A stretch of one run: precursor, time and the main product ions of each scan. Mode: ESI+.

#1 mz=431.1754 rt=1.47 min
INTENSE (> 33 %) at m/z 431.1702; 332.3308; 149.0230; 377.1642.
MODERATE (8–33 %) at m/z 391.2867; 391.1278; 375.1070; 335.1169; 167.0329.
FAINT (≤ 8 %) at m/z 240.2659; 223.0472; 292.9846; 271.2048; 391.2381; 59.0625; 225.0520; 377.2580; 319.0504; 377.2988; 279.1138; 377.2276; 335.2009.

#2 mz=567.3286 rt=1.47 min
INTENSE (> 33 %) at m/z 437.1909; 567.3243.
MODERATE (8–33 %) at m/z 431.1734; 332.3297.
FAINT (≤ 8 %) at m/z 377.1711; 437.3025; 317.1155; 437.3414; 375.1057; 335.1229; 391.2766; 223.0463; 431.2744; 437.2702.

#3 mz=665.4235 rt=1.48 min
INTENSE (> 33 %) at m/z 600.4655; 665.4213; 634.4518.
MODERATE (8–33 %) at m/z 415.2534; 617.4202.
FAINT (≤ 8 %) at m/z 567.3320; 583.4355; 437.1962; 634.3697; 291.2311; 593.3384; 177.1121.

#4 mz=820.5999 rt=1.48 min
INTENSE (> 33 %) at m/z 665.4229; 820.5929; 600.4636.
MODERATE (8–33 %) at m/z 634.4520; 415.2502.
FAINT (≤ 8 %) at m/z 635.3796; 617.4178; 133.0837; 634.3690; 177.1100; 567.3315; 583.4329; 803.5795.

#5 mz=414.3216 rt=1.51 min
INTENSE (> 33 %) at m/z 358.3663.
MODERATE (8–33 %) at m/z 271.1548; 397.2908; 414.3203; 361.1745; 157.0999.
FAINT (≤ 8 %) at m/z 173.0572; 375.1550; 314.3418; 133.0643; 397.2008; 142.0771; 375.2499; 375.1762; 121.0653; 165.0917; 225.0860; 361.2936; 270.3122; 133.0848; 291.2295; 59.0625.

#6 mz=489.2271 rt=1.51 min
INTENSE (> 33 %) at m/z 358.3678; 271.1528.
MODERATE (8–33 %) at m/z 414.3286; 397.2936; 361.1736; 165.0908; 157.1029; 489.2211; 414.2643.
FAINT (≤ 8 %) at m/z 314.3460; 375.1529; 414.2328; 317.1179; 375.1841; 133.0660; 472.2879; 59.0615; 119.0828; 105.0706; 379.3208; 375.2553; 397.1931.

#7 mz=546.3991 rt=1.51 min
INTENSE (> 33 %) at m/z 546.3984; 522.3563; 184.0727; 529.3735.
MODERATE (8–33 %) at m/z 358.3664; 403.2327.
FAINT (≤ 8 %) at m/z 133.0849; 291.2296; 397.2952; 247.2051; 361.1769; 177.1107; 165.0925; 414.3164; 271.1549; 121.0648; 489.2194; 375.2559; 89.0599; 314.3425; 504.3409; 209.1147.

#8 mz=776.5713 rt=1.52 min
INTENSE (> 33 %) at m/z 732.5500; 776.5750.
MODERATE (8–33 %) at m/z 621.3931; 556.4389; 547.3333.
FAINT (≤ 8 %) at m/z 133.0858; 371.2289; 177.1115; 591.3616; 715.5211.

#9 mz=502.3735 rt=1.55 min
INTENSE (> 33 %) at m/z 496.3411; 184.0730.
MODERATE (8–33 %) at m/z 502.3745; 478.3254; 485.3456.
FAINT (≤ 8 %) at m/z 359.2038; 313.2738; 133.0849; 291.2296.

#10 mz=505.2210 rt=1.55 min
INTENSE (> 33 %) at m/z 496.3381; 502.3723.
MODERATE (8–33 %) at m/z 485.3498; 184.0736; 478.3275; 359.2071.
FAINT (≤ 8 %) at m/z 291.2372; 247.2048; 165.0889; 209.1143.

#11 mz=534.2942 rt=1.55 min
INTENSE (> 33 %) at m/z 496.3392; 502.3741; 534.2960.
MODERATE (8–33 %) at m/z 485.3493; 359.2028; 478.3249.
FAINT (≤ 8 %) at m/z 184.0740; 475.2292; 505.3282; 505.2452; 502.3111; 485.2943; 505.3555; 505.2223; 104.1082; 291.2273.

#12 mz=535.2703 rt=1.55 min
INTENSE (> 33 %) at m/z 496.3380; 502.3705; 535.2708.
MODERATE (8–33 %) at m/z 485.3463; 59.0628; 475.2225; 478.3293; 359.2064.
FAINT (≤ 8 %) at m/z 505.2945; 502.3386; 485.2898; 476.2240; 184.0721; 505.2139; 291.2381; 502.3168.

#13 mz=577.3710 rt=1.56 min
INTENSE (> 33 %) at m/z 577.3700; 561.3963.
MODERATE (8–33 %) at m/z 547.2664; 564.2977.
FAINT (≤ 8 %) at m/z 496.3384; 534.4122; 534.3004; 535.2723; 502.3730; 561.2975; 535.4232; 535.3557; 534.3520; 279.1217; 564.3943; 485.3449; 535.3196; 534.3332; 475.2219; 413.1920; 283.2277; 119.0890.

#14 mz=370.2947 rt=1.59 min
INTENSE (> 33 %) at m/z 346.2742; 157.0996; 189.1268.
MODERATE (8–33 %) at m/z 227.1266; 142.0752; 203.1411; 133.0639; 165.0902.
FAINT (≤ 8 %) at m/z 203.1079; 121.0634; 335.3059; 119.0826; 353.2729; 329.2575; 339.1916; 339.2509; 339.2086; 141.0681; 185.1302; 329.2365; 283.2131; 346.1731.

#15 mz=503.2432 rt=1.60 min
INTENSE (> 33 %) at m/z 468.3861; 499.1956; 283.1740.
MODERATE (8–33 %) at m/z 457.1516; 451.3605; 503.2390; 499.3483.
FAINT (≤ 8 %) at m/z 59.0626; 250.9857; 486.3650; 119.0842; 441.3135; 360.2053; 458.3378; 486.3102; 177.1115; 184.0763.

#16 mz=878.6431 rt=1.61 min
INTENSE (> 33 %) at m/z 644.4946; 878.6403.
MODERATE (8–33 %) at m/z 459.2779; 512.4173; 533.3447.
FAINT (≤ 8 %) at m/z 133.0854; 627.4720; 177.1123; 327.2009; 679.4047.

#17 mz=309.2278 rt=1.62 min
INTENSE (> 33 %) at m/z 199.1674.
MODERATE (8–33 %) at m/z 304.3038; 287.2167; 304.2567; 255.2285; 59.0533; 269.2427.
FAINT (≤ 8 %) at m/z 304.1868; 269.2506; 219.2141; 195.1726; 135.1126; 287.1494; 287.2401; 175.1329; 136.0717; 57.0707; 309.2285; 287.2471; 121.1059; 269.1815; 269.2086.

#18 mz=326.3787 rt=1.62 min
INTENSE (> 33 %) at m/z 326.3753; 309.2287.
MODERATE (8–33 %) at m/z 199.1692; 59.0522; 186.2216.
FAINT (≤ 8 %) at m/z 183.0998; 287.2182; 175.1311; 159.1179; 273.2126; 291.2365; 269.2437; 304.2570; 287.2349; 273.1984; 309.2836; 304.1829; 131.0836; 219.2232; 193.1427; 121.0636; 309.1519.

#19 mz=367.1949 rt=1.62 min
INTENSE (> 33 %) at m/z 367.1931; 326.3776.
MODERATE (8–33 %) at m/z 88.1124; 309.2332; 199.1683.
FAINT (≤ 8 %) at m/z 89.1162; 186.2203; 183.1000; 326.1746; 326.2710; 287.2233; 309.2036; 309.2799; 209.0468; 309.1430; 304.1620; 133.0664; 285.1720; 56.9665; 273.2144; 59.0619; 335.2587.

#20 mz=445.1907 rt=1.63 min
INTENSE (> 33 %) at m/z 367.1940; 445.1909; 326.3795.
MODERATE (8–33 %) at m/z 389.1310; 223.0554; 309.2275; 59.0623.
FAINT (≤ 8 %) at m/z 367.2558; 199.1735; 333.0657; 257.0333; 371.0562; 287.2238; 271.2025; 186.2227; 335.2402; 205.0411; 277.1098; 215.1468; 326.2509; 237.0863; 359.2952.

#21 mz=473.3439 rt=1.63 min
INTENSE (> 33 %) at m/z 473.3448.
MODERATE (8–33 %) at m/z 59.0624; 454.2943; 313.2749; 445.2925; 445.1895; 454.1759; 367.1921.
FAINT (≤ 8 %) at m/z 444.3709; 389.1282; 445.3690; 436.2808; 326.3777; 445.2444; 223.0522; 367.2644; 393.2258; 427.3402; 367.3673; 309.2433; 471.7646; 279.1118.

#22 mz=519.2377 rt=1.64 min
INTENSE (> 33 %) at m/z 473.3452; 473.2621.
MODERATE (8–33 %) at m/z 454.2982; 445.2927.
FAINT (≤ 8 %) at m/z 445.1895; 313.2754; 460.2483; 519.2330; 454.1732; 367.2022; 445.2200; 59.0628.

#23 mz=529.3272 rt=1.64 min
INTENSE (> 33 %) at m/z 473.3456; 473.2643.
MODERATE (8–33 %) at m/z 519.3253; 460.2523; 529.3259; 519.3723; 59.0620; 519.2379; 445.1914; 454.2947.
FAINT (≤ 8 %) at m/z 445.2841; 313.2732; 367.1946; 473.1199; 445.3065; 382.3096; 454.1662; 444.3700; 436.2800; 159.0661; 314.2704.

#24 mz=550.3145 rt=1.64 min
INTENSE (> 33 %) at m/z 473.3420; 533.2895; 550.3141; 519.3273; 119.0854; 473.2683.
MODERATE (8–33 %) at m/z 529.3298; 237.1633; 454.2973; 309.1365; 133.0625; 460.2495; 529.1950.
FAINT (≤ 8 %) at m/z 367.1959; 454.1734; 519.3867; 473.1222; 135.0816; 519.2424; 313.2738; 529.3867; 445.1835.

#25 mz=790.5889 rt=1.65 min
INTENSE (> 33 %) at m/z 790.5893; 746.5652.
MODERATE (8–33 %) at m/z 600.4688; 547.3325; 591.3549.
FAINT (≤ 8 %) at m/z 133.0851; 177.1097; 415.2549.

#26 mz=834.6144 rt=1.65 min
INTENSE (> 33 %) at m/z 790.5896; 834.6140; 746.5648.
MODERATE (8–33 %) at m/z 591.3568; 600.4641.
FAINT (≤ 8 %) at m/z 547.3334; 635.3854; 133.0857; 177.1113; 415.2560.

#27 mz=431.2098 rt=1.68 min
INTENSE (> 33 %) at m/z 429.3183.
MODERATE (8–33 %) at m/z 424.3598; 431.2093; 239.1477; 407.3372.
FAINT (≤ 8 %) at m/z 373.2115; 314.3387; 225.0416.

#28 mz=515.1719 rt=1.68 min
INTENSE (> 33 %) at m/z 510.3570; 184.0727.
MODERATE (8–33 %) at m/z 515.1734; 429.3175.
FAINT (≤ 8 %) at m/z 492.3484; 431.2133; 124.9988.

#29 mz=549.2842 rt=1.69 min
INTENSE (> 33 %) at m/z 522.3569; 549.2869; 184.0723.
MODERATE (8–33 %) at m/z 510.3552; 59.0622; 518.3738; 518.3245.
FAINT (≤ 8 %) at m/z 515.1714; 504.3419; 459.2495; 435.1653; 429.3185; 515.4255; 381.3010.

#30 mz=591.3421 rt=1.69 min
INTENSE (> 33 %) at m/z 556.4401.
MODERATE (8–33 %) at m/z 371.2277; 591.3361; 549.2845; 522.3564; 539.4180.
FAINT (≤ 8 %) at m/z 510.3528; 177.1103; 59.0625; 133.0851; 327.1970.

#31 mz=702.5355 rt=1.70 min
INTENSE (> 33 %) at m/z 702.5355.
MODERATE (8–33 %) at m/z 503.3049; 556.4421.
FAINT (≤ 8 %) at m/z 591.3428; 133.0847; 371.2267; 177.1107; 549.2806; 522.3568; 539.4142; 685.5049; 89.0594; 221.1355; 459.2779; 700.2979; 510.3594; 265.1646; 309.1884; 515.1741; 415.2503; 327.2048.

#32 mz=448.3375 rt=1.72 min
INTENSE (> 33 %) at m/z 435.1690; 363.3111; 195.1229; 380.3359; 229.0024; 183.0400.
MODERATE (8–33 %) at m/z 165.0306; 435.3381; 435.2999; 133.0851; 407.2785; 435.2562; 379.1047.
FAINT (≤ 8 %) at m/z 282.2795; 239.1529; 418.2104; 177.1130; 251.0440; 407.3148; 311.2479; 380.2409; 135.0235.

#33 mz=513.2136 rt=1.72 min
INTENSE (> 33 %) at m/z 496.3363; 457.1527; 435.1679; 513.2139; 477.2169.
MODERATE (8–33 %) at m/z 229.0023; 184.0735; 328.2052; 327.2041; 133.0856; 379.1065; 250.9828.
FAINT (≤ 8 %) at m/z 478.3274; 183.0411; 177.1121; 89.0602; 165.0320; 496.4248; 134.0894; 178.1165; 185.0751; 187.0132.

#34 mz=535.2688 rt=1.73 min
INTENSE (> 33 %) at m/z 535.2684; 59.0629; 517.3712.
MODERATE (8–33 %) at m/z 457.1513; 513.4184; 513.2095; 496.3390.
FAINT (≤ 8 %) at m/z 435.1650; 477.2164; 496.3832; 250.9872; 328.2055; 513.3611; 517.1828; 327.2020; 496.4102; 229.0005; 500.2957; 517.2769; 393.1915; 517.1617; 379.1113.

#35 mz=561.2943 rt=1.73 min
INTENSE (> 33 %) at m/z 535.2679.
MODERATE (8–33 %) at m/z 517.3726; 513.4150; 457.1487; 561.2998.
FAINT (≤ 8 %) at m/z 496.3465; 513.2175; 535.3472; 477.2257; 59.0622; 517.1895; 535.4044; 496.4197; 435.1782; 535.3737; 228.9996.

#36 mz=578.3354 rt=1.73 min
INTENSE (> 33 %) at m/z 535.2662.
MODERATE (8–33 %) at m/z 517.3724; 578.3405; 457.1516; 561.3972; 561.3030; 513.4201; 535.3454; 88.1125.
FAINT (≤ 8 %) at m/z 435.1749; 535.4196; 517.1674; 477.2140; 496.3385; 513.2241; 513.2008; 250.9849; 327.2145; 102.1273.

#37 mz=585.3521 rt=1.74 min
INTENSE (> 33 %) at m/z 535.2692.
MODERATE (8–33 %) at m/z 578.4385; 517.3711; 457.1548; 561.2917; 578.3378; 561.4026; 513.4198; 578.3624; 585.3508; 578.3137; 513.2302; 496.3408; 535.3486.
FAINT (≤ 8 %) at m/z 435.1682; 59.0620; 517.3907; 171.1475; 561.3334; 578.4088; 282.2795; 561.4321.

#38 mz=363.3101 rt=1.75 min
INTENSE (> 33 %) at m/z 195.1197; 239.1385; 251.0449; 163.0786; 133.0835; 363.3126; 59.0621; 197.0966; 89.0606.
MODERATE (8–33 %) at m/z 154.0851; 155.0428; 346.2766; 239.1587; 239.1767; 149.0204; 163.0690; 239.1152; 152.0662; 137.1350; 239.0933; 221.1890.
FAINT (≤ 8 %) at m/z 57.0697.

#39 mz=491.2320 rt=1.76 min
INTENSE (> 33 %) at m/z 435.1674; 229.0011.
MODERATE (8–33 %) at m/z 489.3177; 491.2333; 183.0400; 385.2906; 165.0288; 379.1043.
FAINT (≤ 8 %) at m/z 401.2668; 147.0191; 117.0097; 450.4060; 410.2595; 433.1500.

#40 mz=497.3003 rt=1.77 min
INTENSE (> 33 %) at m/z 435.1701; 229.0023.
MODERATE (8–33 %) at m/z 491.2319; 183.0421; 165.0304; 489.3180; 379.1082; 385.2890.
FAINT (≤ 8 %) at m/z 401.2680; 491.3598; 417.1560; 497.2982; 491.3143; 147.0208; 59.0632; 441.1667.

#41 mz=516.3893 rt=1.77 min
INTENSE (> 33 %) at m/z 499.1975; 457.1501.
MODERATE (8–33 %) at m/z 435.1686; 491.2358.
FAINT (≤ 8 %) at m/z 229.0031; 497.3410; 489.3277; 379.1059; 385.2857; 499.3043; 393.1813; 499.3704; 497.2921; 499.3362; 497.2306; 183.0405.

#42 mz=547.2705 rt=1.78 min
INTENSE (> 33 %) at m/z 532.3354; 473.2600.
MODERATE (8–33 %) at m/z 499.1957; 327.2871; 457.1518.
FAINT (≤ 8 %) at m/z 435.1677; 146.9795; 516.3790; 119.0841.

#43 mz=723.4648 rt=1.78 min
INTENSE (> 33 %) at m/z 614.4832.
MODERATE (8–33 %) at m/z 723.4628; 415.2533.
FAINT (≤ 8 %) at m/z 532.3364; 177.1105; 133.0855; 597.4626.

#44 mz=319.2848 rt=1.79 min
INTENSE (> 33 %) at m/z 271.2218; 271.1596; 271.2090; 151.0945; 271.2520; 271.1865; 59.0665; 187.1084; 254.2460.
MODERATE (8–33 %) at m/z 271.1144; 271.1407; 163.1096; 239.1979; 121.0977; 133.0877; 142.1374; 135.1169; 133.0959.
FAINT (≤ 8 %) at m/z 123.1138; 89.0628; 69.0727.

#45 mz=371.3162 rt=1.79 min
INTENSE (> 33 %) at m/z 59.0629.
MODERATE (8–33 %) at m/z 271.1586; 271.2162; 319.2267; 271.2327; 319.1352; 271.1936; 371.3124; 134.0640; 302.2356; 129.0524; 175.1485; 243.2159; 133.0620; 319.1158; 319.3160.
FAINT (≤ 8 %) at m/z 151.1076; 147.0652; 207.1777; 319.1988; 319.2945; 151.0943.

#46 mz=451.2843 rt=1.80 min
INTENSE (> 33 %) at m/z 283.2637; 372.3441; 205.1188; 365.3166; 372.3633; 299.1890; 195.1216; 382.2943; 59.0630; 317.2010; 197.1259; 382.3406; 305.2535.
MODERATE (8–33 %) at m/z 382.2657; 372.2845; 355.1895; 336.2888; 371.2047; 382.2416; 271.1982; 88.1105; 196.1184.

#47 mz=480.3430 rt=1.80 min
INTENSE (> 33 %) at m/z 339.2864; 372.3414.
MODERATE (8–33 %) at m/z 205.1220; 283.2648; 317.1962; 365.3169; 371.2012; 197.1270; 196.1299; 305.2480; 451.2240; 372.2328; 355.2835; 372.3785; 337.3069; 299.1842; 451.2881; 195.1211; 382.3119; 382.2708; 382.1882; 382.2532.

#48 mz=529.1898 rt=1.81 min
INTENSE (> 33 %) at m/z 492.3443.
MODERATE (8–33 %) at m/z 529.1888; 473.1242; 436.1709.
FAINT (≤ 8 %) at m/z 433.2705; 229.0018; 163.0139; 492.2353.

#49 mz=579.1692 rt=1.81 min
INTENSE (> 33 %) at m/z 492.3438; 301.1399.
MODERATE (8–33 %) at m/z 529.1877; 473.1238; 436.1730.
FAINT (≤ 8 %) at m/z 433.2693; 579.1609; 88.1120; 435.1701; 549.1519; 492.2376.

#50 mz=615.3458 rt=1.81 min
INTENSE (> 33 %) at m/z 492.3427; 416.2563; 301.1401; 415.2516; 529.1868; 473.1241; 133.0857.
MODERATE (8–33 %) at m/z 579.2884; 579.3378; 177.1115; 615.3428; 598.4600; 579.1680; 134.0886; 89.0596; 436.1686.
FAINT (≤ 8 %) at m/z 433.2723; 579.4429; 178.1140; 221.1379; 549.1562; 435.1666.

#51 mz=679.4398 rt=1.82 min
INTENSE (> 33 %) at m/z 615.4857; 679.4363.
MODERATE (8–33 %) at m/z 416.2542; 415.2528; 492.3466.
FAINT (≤ 8 %) at m/z 301.1393; 529.1892; 615.3362; 579.2899; 579.3448; 598.4608; 133.0857; 177.1102.

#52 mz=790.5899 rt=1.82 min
INTENSE (> 33 %) at m/z 746.5618; 790.5867.
MODERATE (8–33 %) at m/z 547.3297; 679.4335.
FAINT (≤ 8 %) at m/z 591.3504; 615.4861; 133.0852; 177.1098.

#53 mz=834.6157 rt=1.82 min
INTENSE (> 33 %) at m/z 790.5875; 746.5616.
MODERATE (8–33 %) at m/z 834.6079; 591.3552; 547.3291.
FAINT (≤ 8 %) at m/z 679.4413; 177.1114; 133.0847; 615.4788.

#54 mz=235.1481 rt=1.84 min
INTENSE (> 33 %) at m/z 149.0223; 220.1249; 235.1504.
MODERATE (8–33 %) at m/z 205.1038; 219.1178; 179.1085; 57.0719; 123.0420; 218.1060; 190.0754.
FAINT (≤ 8 %) at m/z 119.0925; 101.0630; 205.1262; 205.1525; 205.1666; 133.0684; 95.0889; 121.0636.

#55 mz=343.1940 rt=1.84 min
INTENSE (> 33 %) at m/z 343.1908; 322.2717; 220.1254.
MODERATE (8–33 %) at m/z 235.1674; 235.1497; 149.0243; 205.1005; 302.1453; 305.2594.
FAINT (≤ 8 %) at m/z 218.1021; 221.1587; 163.0691; 322.2330; 204.0935; 163.0814; 299.1855; 59.0631; 219.1223; 131.0872; 189.0708; 239.1602; 262.9841.

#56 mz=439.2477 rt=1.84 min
INTENSE (> 33 %) at m/z 343.1940; 439.2464; 322.2719.
MODERATE (8–33 %) at m/z 220.1251; 135.0787; 235.1629; 302.1479; 235.1458; 207.1047; 263.1254; 133.0650; 305.2544; 133.0995; 361.2048.
FAINT (≤ 8 %) at m/z 159.1149; 161.1287; 119.0882; 343.2682; 205.0993; 343.2321; 171.1142; 157.1023.

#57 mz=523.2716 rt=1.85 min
INTENSE (> 33 %) at m/z 184.0728; 510.3566.
MODERATE (8–33 %) at m/z 492.3431; 523.2720; 124.9992; 327.2899.
FAINT (≤ 8 %) at m/z 59.0623; 433.2745; 258.1132.

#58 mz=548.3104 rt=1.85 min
INTENSE (> 33 %) at m/z 548.3113.
MODERATE (8–33 %) at m/z 489.2387; 510.3558; 184.0724.
FAINT (≤ 8 %) at m/z 523.2698; 531.2698; 492.3439; 104.1071; 523.3532; 119.0843; 327.2903; 433.2661; 162.9514; 263.1255; 397.1979; 546.5682; 86.0963.

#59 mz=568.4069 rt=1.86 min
INTENSE (> 33 %) at m/z 510.3549.
MODERATE (8–33 %) at m/z 549.2970; 568.4093; 184.0725; 548.3128.
FAINT (≤ 8 %) at m/z 492.3438; 489.2342.

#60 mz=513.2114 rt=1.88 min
INTENSE (> 33 %) at m/z 457.1498; 435.1693; 513.2137; 229.0031.
MODERATE (8–33 %) at m/z 183.0421; 165.0316; 184.0730.
FAINT (≤ 8 %) at m/z 319.2854; 186.0780; 379.1076; 185.0752; 495.3603; 151.0961; 336.3104; 147.0213; 417.1639.

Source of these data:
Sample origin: Mus musculus
Time: 1 year old
Sex: female
Material: retinal tissue
Method: QTOF positive mode
Study: Metabolomics Workbench ST000681 - GNPS - Retinal tissue knockout to study efflux of cholesterol (AGCA1/G1 double KO - TY and LysM cre)
Tags: Metabolomics Workbench, ST000681, MS analysis
Accession: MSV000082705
